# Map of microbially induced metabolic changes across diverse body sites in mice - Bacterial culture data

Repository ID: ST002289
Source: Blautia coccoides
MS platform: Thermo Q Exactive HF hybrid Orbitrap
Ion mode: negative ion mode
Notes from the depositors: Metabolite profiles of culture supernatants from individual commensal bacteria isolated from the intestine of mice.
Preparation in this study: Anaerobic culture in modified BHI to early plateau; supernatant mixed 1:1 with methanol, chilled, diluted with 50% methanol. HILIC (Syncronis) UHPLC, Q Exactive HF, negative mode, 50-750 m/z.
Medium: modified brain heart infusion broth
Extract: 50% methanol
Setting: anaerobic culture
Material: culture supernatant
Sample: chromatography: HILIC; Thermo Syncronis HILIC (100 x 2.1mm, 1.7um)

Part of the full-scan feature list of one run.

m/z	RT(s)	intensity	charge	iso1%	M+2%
543.276	500	1.3e5	-	-	-
345.176	501	6.1e5	1	15	1
201.087	501	1.2e5	-	-	-
265.093	502	2.3e5	-	-	-
387.187	502	2.1e5	-	-	-
580.308	503	2.9e5	-	-	-
217.082	503	2.4e5	-	-	-
304.033	503	1.1e5	-	-	-
175.072	504	5.9e5	1	6	-
267.145	504	2.5e5	1	13	-
499.250	504	1.7e5	1	21	-
242.114	504	1.9e5	1	8	-
214.048	504	1.5e5	-	-	-
205.082	505	2.1e5	1	7	-
247.092	505	1.2e5	-	-	-
359.156	506	2.2e5	1	15	-
746.353	506	1.1e5	1	39	-
256.129	507	6.7e5	1	12	-
228.098	507	2.2e5	1	9	-
366.213	507	1.1e5	1	16	-
364.197	507	2.5e6	1	18	-
393.151	507	1.2e5	-	-	-
216.098	507	1.1e5	-	-	-
227.114	508	4.2e5	-	-	-
161.056	508	1.2e5	-	-	-
267.145	509	3.1e5	1	12	-
233.077	509	1.2e5	-	-	-
286.187	510	2.1e5	-	-	-
338.182	510	1.0e5	1	15	-
191.066	510	1.0e5	-	-	-
317.145	510	8.1e5	1	11	-
118.924	510	1.7e5	-	-	-
395.203	510	1.1e5	-	-	-
132.030	511	8.8e5	1	4	-
258.181	511	5.0e5	1	13	-
302.100	511	2.3e5	-	-	-
232.093	511	1.2e5	1	8	-
524.245	512	2.3e5	-	-	-
303.130	512	2.2e5	1	11	-
523.323	512	2.2e5	1	11	-
171.006	513	1.1e6	1	2	1
354.177	513	2.6e5	1	13	2
334.124	513	2.2e5	-	-	-
229.011	513	1.7e5	1	4	-
134.894	513	1.7e5	-	-	-
444.227	514	5.5e5	1	18	-
395.203	514	3.9e5	1	18	-
253.129	514	1.1e5	1	11	-
673.266	514	1.1e5	1	26	-
173.104	515	1.6e7	1	0	-
131.082	515	1.3e6	1	5	-
174.107	515	1.1e6	1	5	-
244.165	515	4.7e5	1	11	-
91.003	515	4.2e5	-	-	-
241.091	515	3.9e5	-	-	-
174.101	515	2.2e5	-	-	-
219.109	515	1.5e5	-	-	-
156.077	515	1.5e5	-	-	-
202.928	516	5.1e5	1	3	3
483.291	516	3.9e5	1	26	-
158.938	516	2.1e5	-	-	-
319.124	516	3.9e5	1	14	-
387.223	516	2.0e5	1	18	-
145.098	517	5.2e6	1	6	-
251.114	517	3.0e5	-	-	-
345.213	517	2.7e5	1	13	-
255.109	517	2.0e5	1	9	-
119.034	517	1.6e5	1	3	-
245.022	517	1.4e5	-	-	-
213.085	517	1.3e5	-	-	-
315.202	517	1.0e5	1	13	-
225.098	518	6.7e5	1	9	1
331.197	518	2.0e5	1	14	-
300.040	518	1.6e5	-	-	-
264.145	518	1.5e5	1	13	-
242.150	519	1.4e5	-	-	-
384.224	519	3.7e5	1	18	-
171.946	519	2.6e5	1	3	3
677.335	519	1.3e5	1	30	5
241.093	520	2.2e5	-	-	-
246.145	521	2.5e5	-	-	-
307.150	521	1.6e5	1	12	-
239.015	521	1.3e5	1	7	8
216.134	521	1.1e5	1	7	-
375.114	521	1.0e5	1	13	-
100.933	522	2.8e6	-	-	-
115.920	522	2.6e6	-	-	-
158.978	522	2.1e6	1	3	14
101.933	522	3.1e5	1	4	-
116.920	522	2.8e5	-	-	-
173.925	522	2.5e5	1	2	2
130.983	522	2.5e5	1	10	12
159.979	522	2.4e5	1	11	-
202.119	522	1.7e5	-	-	-
98.939	522	1.4e5	1	2	-
113.926	522	1.3e5	-	-	-
144.923	522	1.5e6	1	1	3
99.925	522	4.5e5	-	-	-
145.923	522	1.6e5	1	8	-
201.957	522	1.0e5	1	4	-
274.140	523	1.5e5	-	-	-
231.931	525	1.7e6	1	3	2
91.003	525	4.2e5	-	-	-
187.941	525	4.2e5	1	3	2
176.935	525	3.7e5	-	-	-
164.956	525	2.1e5	-	-	-
232.931	525	1.9e5	1	12	-
119.034	525	1.9e5	1	3	-
191.019	525	1.7e5	-	-	-
147.029	525	1.1e5	1	5	-
96.969	526	1.1e7	1	0	1
78.959	526	4.0e6	-	-	-
196.894	526	2.2e6	-	-	-
194.946	526	8.2e5	-	-	-
197.894	526	2.5e5	1	10	2
178.883	526	1.6e5	-	-	-
142.974	526	1.1e5	-	-	-
174.955	527	3.3e6	1	3	1
126.904	527	5.1e5	-	-	-
226.926	527	2.9e5	1	2	1
146.961	527	1.4e5	-	-	-
179.055	528	2.5e5	1	7	-
194.905	528	1.5e5	-	-	-
116.928	529	8.6e5	-	-	-
171.946	535	1.6e5	1	3	1
201.957	535	1.2e5	1	4	2
146.938	537	1.4e5	1	3	-
132.867	537	1.1e5	-	-	-
98.939	540	1.9e5	-	-	-
91.003	542	5.0e5	-	-	-
101.933	542	3.6e5	1	6	1
100.933	550	3.3e6	-	-	-
115.920	550	3.1e6	-	-	-
99.925	550	6.1e5	-	-	-
116.920	550	3.4e5	-	-	-
113.926	550	1.6e5	-	-	-
118.924	550	1.5e5	-	-	-
144.923	557	1.9e6	-	-	-
145.923	558	2.2e5	1	9	-
157.900	558	1.3e5	1	1	3
91.003	563	5.1e5	-	-	-
134.894	564	5.4e5	-	-	-
235.925	564	2.6e5	-	-	-
134.894	566	5.6e5	-	-	-
96.960	654	1.4e5	-	-	-
